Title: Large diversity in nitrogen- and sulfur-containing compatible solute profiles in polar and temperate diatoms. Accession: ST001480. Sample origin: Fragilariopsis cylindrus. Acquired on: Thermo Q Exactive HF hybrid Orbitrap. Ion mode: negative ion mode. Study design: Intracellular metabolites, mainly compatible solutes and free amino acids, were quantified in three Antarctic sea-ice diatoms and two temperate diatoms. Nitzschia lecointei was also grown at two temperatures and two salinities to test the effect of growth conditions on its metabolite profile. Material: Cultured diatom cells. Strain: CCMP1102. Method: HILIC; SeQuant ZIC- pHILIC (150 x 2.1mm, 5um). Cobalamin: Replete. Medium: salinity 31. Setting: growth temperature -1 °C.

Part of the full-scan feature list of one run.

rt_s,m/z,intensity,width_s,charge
916,94.029,1.2e5,11,-
917,115.075,1.2e5,16,-
917,184.985,7.4e4,6,-
918,227.502,1.9e5,22,-
918,467.176,1.7e5,11,-
918,115.003,1.4e5,14,-
919,60.979,3.4e5,13,-
920,60.869,6.8e5,8,-
920,158.993,1.0e5,9,-
922,112.985,1.3e5,26,-
923,157.051,5.1e5,12,-
923,172.062,2.2e5,27,-
923,206.163,1.1e5,7,-
923,108.039,1.0e5,15,-
924,173.046,2.3e5,15,-
924,205.073,1.3e5,8,-
924,89.023,1.1e5,12,-
925,110.043,1.4e5,16,-
925,87.044,1.0e5,10,-
925,88.003,1.4e5,9,-
926,60.869,6.5e5,9,-
926,95.024,6.3e5,6,-
926,177.078,3.4e5,14,-
926,164.046,2.6e5,10,-
926,150.030,2.2e5,13,-
926,113.035,2.1e5,11,-
926,123.901,1.8e5,46,-
926,100.039,1.3e5,8,-
926,158.046,9.7e4,9,-
926,230.105,9.4e4,7,-
927,61.017,2.7e5,8,-
927,173.083,1.3e5,12,-
927,91.021,1.3e5,11,-
927,107.037,1.0e5,7,-
928,130.040,7.0e5,11,-
928,119.024,2.1e5,11,-
928,114.055,2.0e5,56,-
928,119.060,1.5e5,9,-
928,174.067,1.3e5,11,-
928,120.019,1.2e5,11,-
928,157.012,1.1e5,6,-
928,199.170,9.2e4,7,-
929,162.067,3.9e5,56,-
929,138.030,1.3e5,8,-
930,134.071,2.1e5,26,-
930,71.013,1.7e5,12,-
931,61.001,7.6e5,8,-
932,112.039,1.2e5,4,-
932,85.028,9.1e4,9,-
933,227.504,1.8e5,8,-
934,61.027,3.4e5,39,-
938,105.045,5.9e5,12,-
938,60.957,3.5e5,21,-
938,160.051,2.5e5,6,-
938,61.005,2.5e5,10,-
938,84.008,2.2e5,48,-
938,114.935,1.9e5,23,-
938,96.056,1.8e5,9,-
938,133.059,1.8e5,16,-
939,210.012,2.0e5,12,-
939,225.089,1.3e5,5,-
939,113.023,1.2e5,28,-
940,60.869,6.3e5,9,-
940,157.051,5.4e5,11,-
940,202.073,2.4e5,36,-
940,216.089,2.1e5,11,-
940,135.055,2.0e5,9,-
940,200.094,1.4e5,9,-
940,158.046,1.1e5,9,-
940,110.024,1.1e5,9,-
941,206.163,1.1e5,9,-
942,191.093,1.4e5,9,-
942,88.003,1.3e5,19,-
942,161.082,1.2e5,9,-
943,222.915,1.6e5,11,-
943,121.028,3.9e5,18,-
943,91.021,1.4e5,9,-
945,78.958,1.4e5,25,-
945,192.910,1.3e5,27,-
946,66.009,7.3e5,7,-
946,60.869,7.2e5,9,-
946,81.045,7.0e5,12,-
946,175.062,5.9e5,5,-
946,150.066,5.3e5,28,-
946,110.035,5.3e5,12,-
946,108.019,5.1e5,26,-
946,121.040,4.8e5,19,-
946,99.019,4.0e5,5,-
946,111.019,3.1e5,21,-
946,94.029,1.8e5,23,-
947,249.970,1.8e5,79,-
947,228.932,8.2e4,6,-
948,156.942,3.2e5,13,-
949,115.003,1.3e5,6,-
949,122.967,1.2e5,22,-
949,138.019,1.0e5,9,-
950,158.934,2.1e5,22,-
950,112.998,1.4e5,11,-
950,141.001,1.2e5,13,-
950,80.011,1.0e5,9,-
952,82.040,6.2e5,5,-
952,130.040,5.9e5,7,-
952,107.024,4.8e5,19,-
952,110.035,4.8e5,6,-
952,175.062,4.6e5,5,-
952,124.051,4.3e5,5,-
952,186.078,3.9e5,11,-
952,147.067,3.7e5,6,-
952,187.062,3.0e5,10,-
952,160.051,2.3e5,5,-
952,116.024,2.1e5,10,-
952,191.093,1.9e5,17,-
952,134.071,1.9e5,8,-
952,84.019,1.7e5,11,-
952,89.023,1.4e5,14,-
953,131.035,7.2e5,5,-
953,149.046,3.3e5,5,-
953,85.028,1.5e5,16,-
953,146.035,1.5e5,4,-
953,185.083,1.3e5,10,-
953,110.024,1.2e5,7,-
953,135.030,8.5e4,5,-
954,88.039,1.5e5,15,-
954,119.060,1.2e5,10,-
955,61.027,3.1e5,23,-
955,73.028,1.6e5,46,-
955,117.928,9.2e4,7,-
956,87.019,1.6e5,22,-
957,60.869,7.0e5,7,-
957,206.163,1.4e5,6,-
957,148.952,1.4e5,43,-
957,313.005,1.8e5,9,-
957,216.909,1.6e5,16,-
958,82.040,6.8e5,4,-
958,65.997,5.4e5,5,-
958,108.019,5.4e5,4,-
958,150.066,5.2e5,5,-
958,93.008,5.1e5,4,-
958,99.019,4.4e5,4,-
958,162.067,4.1e5,17,-
958,161.045,3.8e5,45,-
958,111.019,3.7e5,8,-
958,97.040,3.4e5,7,-
958,119.024,3.1e5,4,-
958,152.046,2.6e5,12,-
958,69.008,2.6e5,8,-
958,140.046,1.8e5,10,-
958,127.050,1.6e5,15,-
958,132.029,1.5e5,31,-
958,72.008,1.3e5,27,-
958,146.045,1.1e5,8,-
959,385.102,1.4e5,8,-
959,237.047,1.1e5,4,-
960,171.074,3.3e5,31,-
960,61.004,2.4e5,11,-
960,173.046,2.4e5,14,-
961,60.957,2.8e5,29,-
961,61.017,2.1e5,13,-
961,129.018,1.6e5,41,-
962,60.869,6.0e5,5,-
962,227.503,1.9e5,21,-
962,277.040,1.1e5,12,-
963,237.124,2.1e5,14,-
963,164.035,1.4e5,38,-
963,227.982,1.3e5,9,-
964,76.969,4.4e5,137,-
964,172.957,4.0e5,90,-
964,205.050,3.2e5,29,-
964,173.083,2.4e5,34,-
964,319.130,2.3e5,28,-
964,161.082,1.6e5,7,-
964,88.003,1.4e5,5,-
965,112.984,9.7e4,5,-
965,122.035,7.3e5,11,-
965,90.009,7.1e5,5,-
965,157.051,7.0e5,16,-
965,159.067,5.9e5,16,-
965,133.051,5.9e5,10,-
965,119.024,3.5e5,10,-
965,187.062,3.4e5,8,-
965,89.013,3.3e5,5,-
965,133.040,3.3e5,8,-
965,160.051,3.2e5,7,-
965,202.073,3.2e5,6,-
965,146.072,3.1e5,7,-
965,96.056,2.6e5,8,-
965,135.055,1.9e5,7,-
965,185.083,1.8e5,5,-
965,166.061,1.7e5,7,-
965,225.089,1.7e5,8,-
965,156.056,1.7e5,7,-
965,150.030,1.6e5,10,-
965,174.067,1.5e5,10,-
965,141.001,1.5e5,102,-
965,119.060,1.5e5,7,-
965,188.057,1.4e5,8,-
965,164.082,1.2e5,5,-
965,115.075,1.0e5,8,-
966,60.869,7.2e5,5,-
966,285.155,4.3e5,26,-
